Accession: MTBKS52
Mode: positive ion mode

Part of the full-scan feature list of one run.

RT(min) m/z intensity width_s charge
16.88 510.498 2.2e1 16 -
16.89 595.599 3.4e1 6 -
16.89 617.577 1.8e1 7 -
16.89 394.302 1.5e1 4 -
16.89 170.097 1.0e1 8 -
16.90 539.163 4.8e1 5 1
16.90 582.590 4.6e1 3 -
16.90 602.566 4.4e1 13 -
16.90 441.310 3.6e1 3 -
16.90 522.497 3.0e1 5 -
16.90 670.612 2.3e1 5 -
16.90 574.537 2.3e1 6 -
16.90 355.280 4.1e1 4 -
16.90 654.613 2.1e1 5 -
16.90 661.654 2.1e1 2 -
16.90 186.151 1.5e1 5 -
16.90 624.207 1.2e1 7 -
16.90 136.021 1.0e1 5 -
16.90 365.892 1.0e1 4 -
16.91 273.168 4.4e1 7 -
16.91 538.537 4.3e1 25 -
16.91 550.185 3.9e1 4 -
16.91 304.976 2.4e1 4 -
16.91 586.540 2.3e1 14 -
16.91 103.955 2.1e1 9 -
16.91 663.487 1.4e1 4 -
16.91 689.686 1.3e1 4 -
16.92 644.612 4.2e1 5 -
16.92 540.547 3.6e1 15 -
16.92 550.179 3.5e1 4 -
16.92 660.650 3.0e1 8 -
16.92 570.596 2.0e1 9 -
16.92 663.677 1.8e1 4 -
16.92 691.685 1.4e1 9 -
16.92 559.097 1.2e1 6 -
16.93 427.287 4.4e1 7 -
16.93 182.190 2.6e1 13 -
16.93 102.080 1.9e1 8 -
16.93 523.506 1.5e1 4 -
16.93 498.892 1.4e1 4 -
16.93 197.979 1.4e1 4 -
16.93 480.458 1.2e1 5 -
16.93 504.454 1.1e1 5 -
16.94 554.559 3.0e1 4 -
16.94 623.630 3.0e1 7 -
16.94 469.917 2.7e1 2 -
16.94 362.930 2.7e1 7 -
16.94 680.689 2.0e1 7 -
16.94 659.643 1.4e1 3 -
16.95 427.295 5.2e1 12 -
16.95 532.471 2.5e1 2 -
16.95 551.533 2.1e1 5 -
16.95 124.089 1.9e1 3 -
16.95 518.459 1.7e1 3 -
16.95 821.545 1.3e1 4 -
16.95 634.624 5.2e1 5 -
16.95 630.599 3.6e1 7 -
16.95 560.532 2.0e1 6 -
16.95 394.320 1.5e1 4 -
16.95 731.737 1.3e1 5 -
16.95 105.954 1.2e1 3 -
16.95 184.989 1.1e1 5 -
16.96 563.533 1.7e1 6 -
16.96 653.676 1.5e1 4 -
16.97 576.555 4.1e1 16 -
16.97 524.515 3.3e1 11 -
16.97 355.285 2.7e1 5 -
16.97 617.587 2.1e1 7 -
16.97 569.580 1.9e1 3 -
16.97 484.482 1.2e1 6 -
16.97 257.133 1.2e1 4 -
16.98 700.684 2.1e1 4 -
16.98 173.080 1.1e1 3 -
16.99 664.671 3.5e1 4 -
16.99 597.621 2.2e1 11 -
16.99 589.394 1.2e1 6 -
16.99 559.486 1.0e1 4 -
17.00 618.599 5.0e1 6 -
17.00 536.513 3.7e1 7 -
17.00 565.556 2.0e1 4 -
17.00 665.687 1.9e1 7 -
17.00 186.151 1.7e1 5 -
17.00 500.520 1.5e1 4 -
17.00 468.460 1.0e1 3 -
17.01 229.144 4.0e1 20 -
17.01 506.468 1.4e1 4 -
17.01 673.894 1.4e1 5 -
17.01 662.656 4.6e1 6 -
17.01 646.631 3.6e1 5 -
17.01 621.616 3.0e1 19 -
17.01 628.595 2.9e1 4 -
17.01 702.692 2.7e1 8 -
17.01 141.959 2.5e1 7 -
17.01 577.553 2.4e1 5 -
17.01 692.714 2.3e1 5 -
17.01 591.561 2.2e1 7 -
17.01 531.461 1.8e1 6 -
17.01 712.687 1.5e1 4 -
17.02 616.581 4.2e1 10 -
17.02 595.607 3.6e1 9 -
17.02 633.611 3.3e1 6 -
17.02 607.602 2.7e1 7 -
17.02 520.487 2.2e1 14 -
17.02 535.491 2.2e1 9 -
17.02 682.625 2.0e1 4 -
17.02 112.085 1.7e1 16 -
17.02 508.926 1.6e1 5 -
17.03 538.531 4.2e1 6 -
17.03 303.307 4.0e1 4 -
17.03 593.412 3.9e1 5 -
17.03 688.672 3.2e1 16 -
17.03 591.571 2.1e1 6 -
17.03 625.642 2.0e1 4 -
17.04 407.329 5.2e1 4 -
17.04 338.089 3.9e1 3 -
17.04 226.184 2.7e1 3 -
17.04 821.549 2.6e1 5 -
17.04 391.288 2.2e1 12 -
17.04 376.317 2.1e1 4 -
17.04 498.903 1.8e1 4 -
17.04 643.599 1.6e1 5 -
17.05 698.667 4.1e1 4 -
17.05 304.308 2.4e1 2 -
17.05 392.305 2.1e1 6 -
17.05 573.503 1.5e1 6 -
17.05 959.566 1.4e1 5 -
17.05 505.454 1.1e1 5 -
17.06 660.643 5.0e1 21 -
17.06 586.529 2.1e1 3 -
17.06 572.525 2.1e1 8 -
17.06 603.576 1.9e1 11 -
17.06 639.665 1.4e1 6 -
17.06 689.684 1.3e1 6 -
17.06 550.531 4.5e1 10 -
17.06 362.931 4.0e1 6 -
17.06 680.717 1.9e1 7 -
17.06 663.486 1.8e1 5 -
17.06 533.481 1.5e1 6 -
17.06 365.892 1.4e1 5 -
17.07 524.523 3.5e1 3 -
17.07 653.681 2.3e1 10 -
17.07 549.521 2.0e1 11 -
17.07 326.880 2.0e1 4 -
17.07 124.090 1.7e1 6 -
17.07 542.565 1.7e1 5 -
17.07 530.852 1.6e1 6 -
17.08 658.618 4.0e1 13 -
17.08 638.655 3.9e1 4 -
17.08 672.652 3.6e1 9 -
17.08 649.646 3.2e1 10 -
17.08 770.827 2.1e1 7 -
17.08 498.500 2.1e1 3 -
17.08 520.494 1.7e1 4 -
17.08 703.531 9.8e0 4 -
17.09 563.530 3.8e1 4 -
17.09 182.189 2.6e1 4 -
17.09 605.590 2.4e1 4 -
17.09 508.934 2.2e1 7 -
17.09 103.959 2.1e1 11 -
17.09 716.704 1.6e1 6 -
17.09 259.155 1.4e1 5 -
17.09 703.694 1.3e1 3 -
17.10 609.628 3.2e1 5 -
17.10 605.577 2.9e1 7 -
17.10 663.650 2.5e1 4 -
17.10 628.570 2.4e1 3 -
17.10 215.129 2.4e1 5 -
17.10 708.746 1.7e1 6 -
17.11 538.540 4.9e1 5 -
17.11 129.988 4.8e1 54 -
17.11 648.637 4.5e1 8 -
17.11 602.566 4.4e1 12 -
17.11 597.611 3.4e1 20 -
17.11 546.505 3.1e1 23 -
17.11 577.554 2.2e1 3 -
17.11 385.300 2.1e1 4 -
17.11 535.506 1.8e1 4 -
17.11 485.348 1.6e1 7 -
17.11 509.300 1.3e1 5 -
17.12 469.929 4.2e1 7 -
17.12 664.679 3.7e1 7 -
17.12 560.520 3.6e1 14 -
17.12 487.359 3.3e1 8 -
17.12 401.937 3.3e1 7 -
17.12 579.572 3.2e1 10 -
17.12 471.332 2.4e1 8 -
17.12 530.467 2.1e1 11 -
17.12 831.582 1.9e1 8 -
17.12 197.972 1.7e1 6 -
17.12 665.665 1.6e1 6 -
17.12 730.712 1.4e1 7 -
17.12 420.320 4.6e1 12 -
17.12 658.633 4.5e1 6 -
17.12 575.538 2.1e1 8 -
17.12 615.570 1.6e1 5 -
17.13 650.659 5.1e1 8 -
17.13 859.600 4.4e1 5 -
17.13 646.621 4.2e1 5 -
17.13 531.389 2.7e1 5 -
17.13 414.276 2.6e1 8 -
